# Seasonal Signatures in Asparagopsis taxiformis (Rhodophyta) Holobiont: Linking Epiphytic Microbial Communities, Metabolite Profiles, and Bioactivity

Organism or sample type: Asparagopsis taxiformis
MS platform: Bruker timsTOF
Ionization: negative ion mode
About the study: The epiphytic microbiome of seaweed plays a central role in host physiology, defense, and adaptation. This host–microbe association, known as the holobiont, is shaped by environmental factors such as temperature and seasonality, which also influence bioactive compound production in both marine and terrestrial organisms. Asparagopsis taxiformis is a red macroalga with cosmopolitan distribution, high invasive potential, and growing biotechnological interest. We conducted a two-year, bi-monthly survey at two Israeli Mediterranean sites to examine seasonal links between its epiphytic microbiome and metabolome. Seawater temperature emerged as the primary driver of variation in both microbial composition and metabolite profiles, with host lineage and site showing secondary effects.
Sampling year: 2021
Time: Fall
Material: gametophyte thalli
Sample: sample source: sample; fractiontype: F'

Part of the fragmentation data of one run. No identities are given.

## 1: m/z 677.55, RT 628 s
126.91/100 677.45/23

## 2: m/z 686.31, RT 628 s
126.91/28 131.00/12 134.89/12 230.83/14 312.29/58 641.58/100 642.57/35

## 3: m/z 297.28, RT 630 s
221.07/20 297.28/100

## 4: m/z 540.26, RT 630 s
126.91/100 172.91/4 389.25/6 390.25/4

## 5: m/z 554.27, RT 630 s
126.91/100 517.37/3 552.53/3

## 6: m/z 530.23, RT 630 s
126.90/100 473.39/31

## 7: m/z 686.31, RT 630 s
126.90/27 131.00/12 134.89/10 188.04/14 255.23/10 312.29/35 456.27/14 641.57/100 642.58/27

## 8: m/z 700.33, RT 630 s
126.91/18 312.29/57 313.29/16 317.08/7 416.26/5 457.28/5 476.27/6 477.27/5 496.28/13 517.28/5 607.37/14 639.53/5 641.57/100 642.57/31 643.58/5 667.38/8 700.43/11

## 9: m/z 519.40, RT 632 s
460.35/6 473.39/100 474.39/40 475.39/14

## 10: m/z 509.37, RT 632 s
126.91/100

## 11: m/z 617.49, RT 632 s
126.90/21 163.52/14 187.10/9 283.26/10 363.19/100 364.19/30 365.18/9 531.37/62 532.38/28 601.45/83 602.45/33 603.45/10 617.48/25

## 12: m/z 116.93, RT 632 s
100.93/30 116.93/100

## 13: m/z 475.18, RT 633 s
126.90/100 162.88/6 219.09/1 220.08/1 457.35/2 473.39/6 475.38/2

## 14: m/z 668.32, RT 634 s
312.29/100 339.33/69 533.36/68

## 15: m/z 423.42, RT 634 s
423.42/100

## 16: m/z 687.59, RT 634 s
126.91/22 312.28/14 357.28/19 641.57/100 642.57/55 643.58/13 685.41/11

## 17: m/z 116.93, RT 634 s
100.93/76 116.93/100

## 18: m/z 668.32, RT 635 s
339.33/68 533.36/100 534.35/59 604.45/65 620.48/52

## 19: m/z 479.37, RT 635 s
126.90/100

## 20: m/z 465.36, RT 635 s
125.09/23 376.36/24 387.28/32 389.25/57 405.29/26 407.27/100

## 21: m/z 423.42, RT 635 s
423.42/100

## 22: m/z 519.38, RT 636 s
329.29/4 423.42/4 473.38/100 474.39/35

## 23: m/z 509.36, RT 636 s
363.19/80 418.37/100 509.26/80

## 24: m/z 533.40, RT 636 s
126.91/3 387.28/2 473.39/100 473.70/2 474.13/2 474.39/35 474.42/2 475.39/11 533.35/7

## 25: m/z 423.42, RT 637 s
423.42/100

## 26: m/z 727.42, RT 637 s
126.91/37 285.14/16 351.12/17 669.60/30 683.43/25 727.42/100

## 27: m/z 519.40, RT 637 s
364.19/4 423.43/9 424.42/4 473.39/100 474.39/44 475.40/6

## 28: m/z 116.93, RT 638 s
100.93/46 116.93/100

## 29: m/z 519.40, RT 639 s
126.90/14 423.42/17 473.39/100 474.38/34 475.39/8

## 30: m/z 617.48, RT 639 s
126.90/6 363.19/42 364.19/16 365.18/8 531.37/72 532.37/37 601.45/100 602.45/26 617.48/22

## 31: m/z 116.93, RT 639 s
100.93/20 116.93/100

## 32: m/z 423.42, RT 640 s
109.03/8 423.42/100

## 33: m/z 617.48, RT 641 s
126.91/10 145.01/8 363.18/87 364.19/23 365.19/17 515.14/9 531.37/100 532.38/35 533.38/8 601.45/97 602.45/46 603.44/12 617.48/32

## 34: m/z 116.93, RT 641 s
100.92/46 116.93/100

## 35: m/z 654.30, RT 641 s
112.99/100 352.28/3

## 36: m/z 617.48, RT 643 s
215.05/6 363.18/100 364.19/19 365.18/15 531.37/63 532.37/29 533.38/10 601.45/85 602.45/42 603.45/11 617.48/28

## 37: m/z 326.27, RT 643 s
282.28/100

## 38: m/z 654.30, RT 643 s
112.99/100 118.99/27 126.91/11 162.98/34 163.99/6 312.29/27 313.30/11 430.34/6

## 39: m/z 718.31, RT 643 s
312.29/100 313.29/40 669.61/17

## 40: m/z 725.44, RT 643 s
126.91/28 678.45/25 680.62/25 693.40/17 693.42/22 725.42/56 725.44/100

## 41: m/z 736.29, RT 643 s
116.93/3 126.91/5 237.31/3 282.28/100 283.29/20 284.29/5 287.53/3 300.28/3 305.20/6 310.27/3 326.27/29 327.27/8 328.28/6 329.29/3 344.28/5 677.44/4

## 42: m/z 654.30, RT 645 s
112.99/39 118.99/66 126.90/4 155.01/3 162.73/3 162.98/100 163.99/4 190.15/3 195.02/4 312.29/54 313.30/12 534.30/4

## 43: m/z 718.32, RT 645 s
126.91/7 218.70/5 312.29/100 313.30/9

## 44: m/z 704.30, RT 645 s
126.90/12 228.83/9 254.25/9 312.29/12 641.57/14 642.57/100 643.57/74 644.57/17 645.58/9 702.51/11 702.54/11

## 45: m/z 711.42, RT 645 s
126.91/14 203.02/13 250.07/9 322.17/9 647.37/20 649.38/12 652.58/25 653.59/12 667.40/8 679.40/100 679.44/11 680.40/53 681.41/12 709.42/11 711.42/39

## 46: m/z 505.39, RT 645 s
426.12/69 459.33/100

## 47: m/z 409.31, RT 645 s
312.30/20 409.31/100

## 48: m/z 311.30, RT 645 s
253.88/21 311.17/21 311.30/100

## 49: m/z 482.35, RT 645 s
225.01/59 336.33/100

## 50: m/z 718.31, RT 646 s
116.93/8 126.91/5 312.27/4 312.29/100 313.29/24 700.58/4

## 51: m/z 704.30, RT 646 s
126.90/13 339.26/8 641.58/34 642.58/100 643.58/69 644.57/19

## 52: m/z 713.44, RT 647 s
258.85/3 363.12/3 404.11/3 647.37/4 649.39/6 650.39/3 652.59/9 679.36/3 679.40/17 680.40/12 681.41/6 713.44/100

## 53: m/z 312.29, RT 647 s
221.07/84 264.27/100 312.30/52

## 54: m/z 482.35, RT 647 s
131.00/100 336.32/73

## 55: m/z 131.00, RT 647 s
100.93/100

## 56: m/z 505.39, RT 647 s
191.00/64 459.33/100 460.33/95

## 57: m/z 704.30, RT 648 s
226.83/8 312.29/21 313.29/8 641.57/27 642.58/100 643.57/47 644.57/25

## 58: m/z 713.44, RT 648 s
312.28/2 331.10/4 353.08/3 363.12/2 649.38/6 650.38/3 652.59/11 653.60/6 654.58/3 679.40/5 681.41/6 682.41/2 711.42/2 713.44/100

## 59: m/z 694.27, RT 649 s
162.98/100 216.83/76 675.47/78

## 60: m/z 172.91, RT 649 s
136.94/100

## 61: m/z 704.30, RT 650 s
228.84/12 312.29/51 313.29/11 641.57/26 642.58/100 643.58/41 644.58/14 702.55/13

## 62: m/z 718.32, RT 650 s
126.91/3 226.86/1 282.97/2 305.98/1 312.13/1 312.29/100 313.29/20 314.30/3 514.27/1 515.28/1 550.83/1 562.73/1 578.26/1 598.28/2

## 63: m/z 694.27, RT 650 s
255.23/97 329.28/100

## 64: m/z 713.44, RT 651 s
126.91/3 363.12/5 649.39/7 650.38/4 652.59/7 679.38/4 680.40/5 681.41/3 711.42/5 713.44/100

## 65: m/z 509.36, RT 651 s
178.06/100

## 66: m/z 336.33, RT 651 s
336.33/100

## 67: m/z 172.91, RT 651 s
136.94/91 154.95/100

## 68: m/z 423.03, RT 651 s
423.42/100

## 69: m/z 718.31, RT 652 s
126.90/1 223.91/1 311.87/1 312.29/100 313.29/28 313.87/2 314.30/3 514.28/2 598.27/2 681.42/1

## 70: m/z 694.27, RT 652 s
126.91/69 255.23/55 677.45/56 694.41/100

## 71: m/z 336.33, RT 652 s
126.91/5 336.33/100

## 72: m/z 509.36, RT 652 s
434.26/100 435.26/72

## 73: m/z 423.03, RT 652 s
155.07/8 423.42/100

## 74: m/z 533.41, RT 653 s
126.91/12 219.09/2 387.28/2 473.39/100 473.70/1 474.39/32 475.38/8 533.35/10
